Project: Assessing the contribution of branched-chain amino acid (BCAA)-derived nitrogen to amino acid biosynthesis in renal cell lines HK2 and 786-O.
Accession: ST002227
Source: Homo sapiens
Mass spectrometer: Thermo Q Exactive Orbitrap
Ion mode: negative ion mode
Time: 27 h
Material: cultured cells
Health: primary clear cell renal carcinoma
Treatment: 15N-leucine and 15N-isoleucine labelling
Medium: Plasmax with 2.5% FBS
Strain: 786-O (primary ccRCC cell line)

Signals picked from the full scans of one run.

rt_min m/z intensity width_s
5.89 121.944 8.2e4 18
5.89 124.126 5.3e4 20
5.89 224.012 5.0e4 16
5.89 304.855 4.9e4 10
5.89 200.889 4.8e4 9
5.91 238.884 6.6e4 9
5.91 198.892 6.6e4 11
5.93 136.891 7.3e5 9
5.93 211.785 7.8e4 16
5.95 135.894 2.6e5 9
5.95 78.919 2.1e5 14
5.95 250.834 5.4e4 13
5.95 258.847 4.7e4 11
5.97 173.828 5.1e5 34
5.97 172.829 2.6e5 41
5.97 197.807 1.2e5 36
5.97 365.887 1.1e5 16
5.97 127.026 5.1e4 23
5.97 248.837 4.7e4 11
5.99 168.836 2.9e5 41
5.99 346.878 2.1e5 20
5.99 76.970 1.7e5 10
5.99 174.828 9.9e4 18
5.99 195.810 9.4e4 35
5.99 442.865 6.1e4 11
6.01 103.999 5.6e5 49
6.01 154.036 2.3e5 40
6.01 115.053 1.8e5 5
6.01 125.900 1.5e5 14
6.01 155.865 5.9e4 25
6.01 151.061 5.2e4 20
6.03 121.029 7.0e5 33
6.03 118.951 1.1e5 57
6.05 170.833 4.2e5 44
6.05 270.898 2.7e5 46
6.05 174.839 9.2e4 20
6.05 172.842 8.5e4 28
6.05 208.923 7.9e4 14
6.05 208.943 7.7e4 23
6.07 130.957 6.4e5 10
6.07 268.900 6.1e5 46
6.07 255.034 1.4e5 20
6.07 114.936 1.2e5 14
6.07 269.900 9.9e4 44
6.07 147.029 9.2e4 26
6.07 239.129 6.4e4 31
6.07 175.825 5.1e4 20
6.09 187.037 7.6e5 19
6.09 153.868 6.7e4 45
6.09 96.966 5.8e4 19
6.09 120.948 4.9e4 18
6.11 116.071 8.0e5 12
6.11 115.053 6.5e5 8
6.11 256.058 2.8e5 44
6.11 140.071 8.8e4 39
6.11 215.055 6.7e4 21
6.14 111.020 2.8e5 9
6.14 76.970 1.6e5 12
6.14 174.828 1.1e5 24
6.14 333.011 7.0e4 14
6.14 132.873 5.5e4 24
6.16 417.179 1.6e5 38
6.16 189.076 1.1e5 35
6.18 115.059 4.4e5 9
6.18 219.186 6.7e4 7
6.18 411.088 6.5e4 30
6.18 176.843 4.8e4 17
6.20 130.957 6.8e5 12
6.20 138.860 4.0e5 58
6.20 191.019 6.5e4 28
6.20 227.128 5.4e4 19
6.20 386.181 5.3e4 23
6.22 161.045 8.0e4 40
6.22 330.164 5.7e4 25
6.22 149.045 5.6e4 27
6.22 114.068 5.1e4 12
6.24 212.023 3.6e5 33
6.24 258.055 1.1e5 36
6.24 316.139 8.0e4 7
6.24 177.033 6.6e4 26
6.24 116.060 5.0e4 12
6.24 329.171 4.8e4 21
6.26 132.954 2.8e5 36
6.26 326.759 2.8e5 35
6.26 421.929 6.4e4 16
6.26 236.104 6.0e4 31
6.26 126.905 5.9e4 15
6.28 87.045 8.2e5 28
6.28 382.720 7.9e4 33
6.28 223.108 6.3e4 26
6.30 135.894 4.4e5 45
6.30 152.871 3.5e5 30
6.30 154.868 2.6e5 31
6.30 112.017 1.5e5 9
6.30 244.118 8.0e4 38
6.30 138.889 5.4e4 16
6.32 132.900 2.1e5 52
6.32 137.891 1.6e5 48
6.32 330.155 1.1e5 26
6.32 76.959 6.6e4 34
6.32 215.092 6.3e4 40
6.34 208.924 9.8e4 26
6.34 114.052 6.4e4 19
6.34 201.076 5.6e4 35
6.34 132.862 5.6e4 40
6.34 276.101 5.2e4 25
6.36 331.149 1.4e5 31
6.36 204.087 1.3e5 30
6.36 397.197 5.9e4 9
6.36 145.028 5.4e4 20
6.36 341.869 5.1e4 21
6.36 240.063 4.9e4 29
6.39 162.040 8.2e4 16
6.39 558.592 8.0e4 30
6.39 399.828 4.9e4 16
6.41 293.175 6.3e5 41
6.41 238.127 4.6e5 39
6.41 275.097 3.4e5 33
6.41 242.103 1.4e5 34
6.41 233.102 9.1e4 29
6.41 125.900 6.9e4 15
6.43 329.152 4.7e5 34
6.43 328.756 2.7e5 33
6.43 96.977 1.5e5 19
6.43 238.108 1.2e5 23
6.43 170.082 1.1e5 36
6.43 208.904 7.6e4 31
6.43 307.165 6.0e4 21
6.45 112.017 3.0e5 28
6.45 328.167 1.9e5 35
6.45 386.714 1.8e5 36
6.45 160.841 1.5e5 5
6.45 162.838 1.3e5 11
6.45 136.033 1.0e5 41
6.45 348.875 7.7e4 20
6.47 96.978 1.7e5 8
6.47 156.066 1.1e5 39
6.47 390.708 5.1e4 15
6.49 188.092 8.0e5 28
6.49 444.673 1.6e5 31
6.49 324.761 1.5e5 35
6.49 562.587 1.3e5 26
6.49 226.108 1.0e5 16
6.49 622.542 8.0e4 6
6.49 316.980 7.9e4 19
6.49 618.547 7.7e4 7
6.49 224.069 6.1e4 25
6.49 156.865 5.8e4 8
6.49 219.164 5.5e4 32
6.51 128.892 2.8e5 5
6.51 272.794 1.9e5 35
6.51 384.717 1.9e5 35
6.51 502.631 1.7e5 29
6.51 442.676 1.6e5 29
6.51 207.978 1.6e5 9
6.51 174.954 1.5e5 30
6.51 500.634 1.4e5 23
6.51 560.590 1.3e5 25
6.51 446.670 1.2e5 30
6.51 388.711 1.2e5 30
6.51 210.920 8.6e4 19
6.51 146.045 7.6e4 34
6.51 152.029 7.4e4 13
6.51 357.914 7.2e4 31
6.51 506.625 7.2e4 29
6.51 620.544 6.9e4 15
6.51 244.058 5.5e4 13
6.51 354.908 5.1e4 7
6.51 678.504 4.7e4 13
6.53 364.888 7.8e5 16
6.53 268.800 7.2e5 38
6.53 212.928 7.0e5 15
6.53 266.803 4.1e5 44
6.53 335.901 3.7e5 19
6.53 390.885 3.6e5 22
6.53 290.905 2.4e5 18
6.53 141.923 2.4e5 95
6.53 183.015 1.8e5 11
6.53 150.032 1.7e5 14
6.53 504.628 1.6e5 20
6.53 239.003 1.5e5 28
6.53 469.001 1.3e5 10
6.53 389.888 1.2e5 18
6.53 458.881 1.1e5 14
6.53 138.875 1.1e5 9
6.53 251.018 1.0e5 14
6.53 164.839 7.6e4 10
6.53 564.583 6.9e4 23
6.53 413.878 6.8e4 17
6.53 347.137 6.6e4 23
6.53 440.678 6.4e4 9
6.53 155.946 6.0e4 20
6.53 187.097 5.7e4 18
6.53 252.923 5.6e4 10
6.55 270.797 5.5e5 39
6.55 154.947 4.7e5 44
6.55 215.041 3.5e5 11
6.55 236.927 2.1e5 32
6.55 140.010 1.9e5 13
6.55 379.908 1.7e5 19
6.55 330.753 1.3e5 38
6.55 209.975 1.2e5 9
6.55 205.074 1.2e5 18
6.55 318.060 7.9e4 10
6.55 162.842 7.6e4 24
6.55 470.000 7.0e4 6
6.55 576.563 6.4e4 18
6.55 517.851 6.3e4 10
6.55 202.828 6.2e4 22
6.55 448.667 5.4e4 24
6.55 342.732 5.3e4 9
6.55 561.858 5.2e4 15
6.57 169.097 6.0e5 20
6.57 234.930 4.2e5 39
6.57 152.883 4.0e5 28
6.57 132.946 3.8e5 27
6.57 248.053 3.6e5 58
6.57 150.886 3.6e5 36
6.57 414.875 3.2e5 15
6.57 380.904 3.2e5 23
6.57 440.871 2.8e5 18
6.57 396.864 2.6e5 16
6.57 132.886 2.5e5 6
6.57 310.901 2.3e5 43
6.57 356.914 1.8e5 36
6.57 439.874 1.6e5 19
6.57 306.076 1.5e5 11
6.57 208.845 1.5e5 43
6.57 434.891 1.3e5 38
6.57 518.848 1.3e5 10
6.57 316.901 1.0e5 42
6.57 484.878 1.0e5 13
6.57 474.841 9.8e4 17
6.57 562.855 9.0e4 10
6.57 355.918 9.0e4 32
6.57 358.911 8.6e4 32
6.57 483.881 7.4e4 8
6.57 264.780 6.9e4 18
6.57 260.786 6.5e4 13
6.57 392.023 6.4e4 8
6.57 382.901 5.8e4 18
6.57 518.604 5.1e4 23
6.57 135.945 4.8e4 14
6.59 128.892 5.7e5 32
6.59 233.923 3.7e5 32
6.59 234.921 2.7e5 25
6.59 134.943 1.4e5 28
6.59 292.891 1.4e5 38
6.59 96.966 1.2e5 26
6.59 262.783 9.3e4 14
6.59 136.877 9.3e4 11
6.59 284.774 7.2e4 15
6.59 125.900 5.5e4 13
6.59 361.973 4.7e4 45
6.62 174.946 4.3e5 25
6.62 210.841 2.4e5 38
6.62 406.901 1.8e5 32
6.62 212.838 1.2e5 42
6.62 233.933 1.1e5 38
6.62 78.959 8.8e4 34
6.62 395.867 7.9e4 15
6.62 622.822 6.2e4 8
6.64 370.867 8.9e4 20
6.64 381.904 7.7e4 24
6.64 304.015 7.4e4 41
6.64 415.874 6.7e4 15
6.64 204.825 6.6e4 23
6.64 96.979 6.4e4 15
6.64 363.970 6.2e4 15
6.64 306.012 5.8e4 25
6.66 143.107 7.1e5 24
6.66 154.880 1.4e5 30
6.68 313.907 7.3e5 41
6.68 146.866 4.5e5 32
6.68 144.869 4.4e5 33
6.68 315.904 2.3e5 39
6.68 148.863 1.6e5 31
6.68 197.807 1.2e5 6
6.68 96.973 1.1e5 14
6.68 76.970 1.1e5 17
6.68 195.810 1.1e5 8
6.68 334.911 1.0e5 37
6.68 235.930 8.1e4 37
6.70 311.911 7.0e5 42
6.70 99.925 2.3e5 73
6.70 134.883 4.7e4 12
6.72 329.922 6.8e5 38
6.72 87.045 6.5e5 10
6.72 96.977 1.5e5 13
6.72 96.960 1.3e5 13
6.72 96.966 1.2e5 24
6.72 216.964 9.1e4 32
6.72 242.960 5.4e4 33
6.74 197.957 4.2e5 37
6.74 253.941 2.2e5 38
6.74 277.930 1.4e5 34
6.74 98.974 1.4e5 40
6.74 200.950 1.1e5 36
6.74 302.927 9.0e4 33
6.74 436.888 8.1e4 27
6.74 433.895 7.6e4 32
6.74 435.891 6.4e4 34
6.77 254.938 4.5e5 38
6.77 259.920 1.7e5 33
6.77 278.928 7.1e4 33
6.77 255.937 6.4e4 38
6.79 275.934 1.9e5 36
6.79 132.886 1.9e5 8
6.79 178.054 9.3e4 49
6.79 286.879 4.8e4 27
6.79 212.882 4.8e4 19
6.81 276.931 7.5e5 36
6.81 257.924 2.5e5 33
6.81 199.953 1.8e5 37
6.81 247.060 8.8e4 41
6.81 278.936 8.6e4 14
6.81 348.887 8.5e4 32
6.81 247.039 6.8e4 25
6.81 328.924 6.1e4 20
6.81 301.931 5.5e4 29
6.83 333.914 2.1e5 36
6.85 162.838 1.2e5 5
6.85 160.841 1.1e5 5
6.85 260.917 9.3e4 29
6.89 346.890 1.7e5 33
6.89 132.886 1.5e5 14
6.89 140.975 1.2e5 27
6.91 251.944 2.9e5 38
6.91 125.900 5.1e4 24
6.93 96.922 7.8e5 10
6.93 112.999 5.1e4 14
6.96 108.902 1.0e5 43
6.96 193.978 9.7e4 18
6.96 100.971 6.8e4 20
6.98 196.064 1.6e5 41
6.98 76.970 1.0e5 5
6.98 87.972 9.0e4 17
6.98 144.969 5.6e4 13
6.98 301.981 4.9e4 14
7.00 117.019 4.3e5 27
7.00 112.985 2.6e5 37
7.00 142.972 1.5e5 26
7.00 195.975 1.3e5 15
7.00 128.900 1.1e5 26
7.00 89.969 4.9e4 20
7.02 183.081 3.2e5 33
7.02 150.889 1.6e5 38
7.02 142.050 1.4e5 25
7.02 112.023 1.4e5 5
7.02 110.899 8.5e4 29
7.02 119.034 6.0e4 18
7.02 152.886 5.6e4 58
7.04 87.008 2.3e5 51
7.04 116.035 1.7e5 33
7.04 234.047 1.6e5 10
7.04 88.004 1.5e5 28
7.04 131.034 1.4e5 28
7.04 126.903 1.2e5 46
7.04 117.055 9.1e4 247
7.04 118.899 8.2e4 56
7.04 144.991 6.1e4 24
7.04 395.152 5.8e4 5
7.04 160.841 5.5e4 13
7.04 224.040 5.4e4 6
7.06 283.029 5.5e5 25
7.06 216.042 3.2e5 6
7.06 232.050 2.3e5 13
7.06 130.050 1.5e5 49
7.06 218.039 1.2e5 10
7.06 546.978 1.1e5 5
7.06 204.040 9.1e4 8
7.06 213.185 8.0e4 18
7.06 102.019 7.6e4 20
7.06 270.055 7.2e4 5
7.06 168.077 6.4e4 8
7.06 164.839 6.3e4 6
7.06 183.015 5.1e4 14
7.08 157.123 7.7e5 13
7.08 469.002 6.6e5 6
7.08 392.021 4.6e5 6
7.08 319.005 4.3e5 22
7.08 390.029 3.7e5 6
7.08 157.036 3.7e5 9
7.08 269.058 3.4e5 5
7.08 313.048 3.3e5 5
7.08 361.006 2.8e5 8
7.08 173.957 2.7e5 15
7.08 245.042 2.4e5 33
7.08 366.885 2.3e5 10
7.08 254.032 2.3e5 11
7.08 256.029 2.2e5 9
7.08 282.033 1.7e5 24
7.08 371.946 1.6e5 11
7.08 468.005 1.6e5 5
7.08 487.012 1.4e5 6
7.08 369.950 1.3e5 8
7.08 373.943 1.3e5 6
7.08 429.904 1.2e5 6
7.08 156.043 1.1e5 13
7.08 119.947 9.9e4 6
